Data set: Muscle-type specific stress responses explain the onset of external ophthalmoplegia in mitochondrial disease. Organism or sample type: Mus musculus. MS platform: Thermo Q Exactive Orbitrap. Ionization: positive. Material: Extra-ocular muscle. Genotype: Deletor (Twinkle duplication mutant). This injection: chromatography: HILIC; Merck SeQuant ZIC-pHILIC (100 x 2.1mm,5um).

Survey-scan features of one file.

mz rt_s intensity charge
266.075 517 4.9e5 1
222.113 517 3.5e5 -
188.128 517 3.3e5 -
204.134 517 1.5e5 -
176.071 517 1.4e5 -
104.074 517 1.1e5 -
245.090 517 9.8e4 -
429.201 517 9.7e4 -
129.102 518 1.9e6 1
118.082 518 2.9e5 -
130.050 518 1.9e5 -
104.066 518 1.6e5 -
59.059 518 1.5e5 -
461.199 518 1.2e5 -
456.183 518 9.2e4 -
278.123 520 3.8e5 -
260.113 520 2.2e5 -
244.079 520 1.5e5 -
74.024 520 1.5e5 -
476.226 520 1.5e5 -
60.057 520 9.4e4 -
265.138 521 5.3e5 1
168.033 521 3.0e5 -
367.143 521 2.9e5 1
139.073 521 2.1e5 -
207.098 521 1.1e5 -
129.102 522 1.6e6 -
118.082 522 3.7e5 -
174.149 524 8.2e5 1
212.087 524 2.8e5 -
203.139 524 2.6e5 -
186.076 524 1.8e5 -
147.076 525 2.0e5 -
118.091 526 8.4e5 -
250.051 526 7.5e5 1
204.087 526 4.0e5 -
256.069 526 3.3e5 -
212.106 526 3.1e5 -
184.170 526 1.6e5 -
60.058 526 1.3e5 -
164.074 527 9.7e5 1
159.113 527 4.9e5 1
212.104 527 3.3e5 -
240.095 527 3.1e5 -
213.094 527 2.0e5 -
55.055 527 1.9e5 -
246.090 527 1.2e5 -
339.176 527 1.1e5 -
238.086 527 8.8e4 -
203.103 528 3.9e5 -
96.081 528 1.3e5 -
267.059 528 1.3e5 -
258.109 528 1.2e5 -
194.118 529 7.8e5 -
147.047 529 6.7e5 -
356.218 529 5.2e5 1
329.174 529 5.0e5 1
334.186 529 1.7e5 -
235.165 529 1.2e5 -
262.069 529 1.0e5 -
314.138 529 1.0e5 -
374.214 529 8.9e4 -
118.082 531 1.0e6 -
162.076 531 5.2e5 -
152.057 531 4.1e5 -
119.083 531 3.4e5 -
222.097 531 3.1e5 -
168.069 531 1.9e5 -
188.103 531 1.7e5 -
229.143 531 1.5e5 -
225.116 531 1.3e5 -
352.171 532 5.9e5 1
378.133 532 4.1e5 -
118.099 532 1.9e5 -
193.134 532 1.8e5 -
118.052 532 1.8e5 -
72.079 532 1.7e5 -
196.097 532 1.2e5 -
358.143 532 9.9e4 -
273.048 533 6.4e5 -
154.134 533 4.0e5 1
244.129 533 3.1e5 -
235.093 533 3.0e5 -
226.107 533 9.0e4 -
234.077 534 6.0e5 -
257.074 534 5.9e5 -
195.088 534 2.7e5 -
343.163 534 1.0e5 -
254.125 534 9.9e4 -
268.104 535 1.1e6 -
137.081 535 8.5e5 -
203.184 535 6.6e5 -
192.160 535 5.2e5 -
84.081 535 4.8e5 -
116.101 535 4.4e5 -
115.050 535 3.3e5 -
106.086 535 2.1e5 -
338.155 535 1.5e5 -
216.123 535 1.0e5 -
252.181 535 8.9e4 -
103.050 537 2.3e5 -
341.174 537 2.3e5 -
418.156 537 1.5e5 -
252.119 537 1.2e5 -
186.043 538 1.0e5 -
219.098 539 2.0e5 -
430.157 539 1.6e5 -
270.148 539 9.2e4 -
82.053 540 1.1e6 -
786.164 540 2.8e5 1
234.134 540 2.6e5 -
344.126 540 1.6e5 -
219.134 540 1.2e5 -
257.152 540 9.7e4 -
284.197 540 8.9e4 -
354.079 541 4.3e5 1
116.140 541 3.3e5 -
483.102 541 1.1e5 -
307.044 542 2.2e5 -
120.066 542 1.7e5 -
229.166 542 1.4e5 -
243.109 544 3.1e5 -
176.128 544 2.7e5 -
209.092 544 2.4e5 -
215.139 544 2.4e5 -
166.072 544 1.4e5 -
327.195 544 1.4e5 -
277.089 544 1.3e5 -
181.086 544 1.1e5 -
288.203 544 1.1e5 -
102.055 544 9.6e4 -
133.061 545 8.8e5 -
60.058 545 2.2e5 -
97.991 545 2.1e5 -
81.070 545 1.1e5 -
208.154 545 1.1e5 -
61.029 545 9.1e4 -
69.045 546 1.5e6 -
192.160 546 1.3e6 -
137.081 546 1.1e6 -
248.149 546 8.3e5 -
139.018 546 6.2e5 -
136.062 546 5.7e5 -
123.040 546 4.2e5 -
144.102 546 3.4e5 -
104.107 546 3.3e5 -
64.016 546 3.2e5 -
154.107 546 2.9e5 -
218.139 546 2.8e5 -
164.067 546 2.3e5 -
126.022 546 2.3e5 -
262.165 546 2.3e5 -
119.070 546 1.9e5 -
256.176 546 1.7e5 -
56.062 546 1.4e5 -
354.238 546 1.3e5 -
115.070 546 1.3e5 -
124.059 546 1.1e5 -
80.050 546 1.1e5 -
140.107 546 9.0e4 -
143.082 546 9.0e4 -
116.110 547 9.2e5 -
282.146 547 3.4e5 -
187.108 547 1.8e5 -
218.102 547 1.3e5 -
254.139 547 9.8e4 -
116.112 548 1.1e6 -
117.104 548 6.6e5 -
116.113 548 5.2e5 -
116.096 548 2.4e5 -
60.045 548 2.1e5 -
240.109 548 2.0e5 -
326.123 548 1.8e5 -
152.071 548 1.7e5 -
214.082 548 1.5e5 -
82.053 549 1.2e6 -
344.134 549 3.4e5 -
171.096 551 1.0e6 -
588.110 551 4.8e5 1
116.140 551 3.1e5 -
116.115 551 2.9e5 -
138.066 551 2.6e5 -
116.094 551 2.3e5 -
116.119 551 2.2e5 -
116.056 551 1.8e5 -
231.207 551 1.2e5 -
118.111 552 3.8e5 -
248.124 552 1.2e5 -
131.082 553 1.9e6 1
116.066 553 1.7e6 -
381.180 553 1.2e5 -
236.070 553 9.3e4 -
140.143 554 1.5e6 1
157.097 554 1.1e6 1
116.065 554 6.8e5 -
136.022 554 4.8e5 -
124.087 554 2.4e5 -
139.123 554 1.9e5 -
156.102 554 1.6e5 -
308.091 554 1.4e5 -
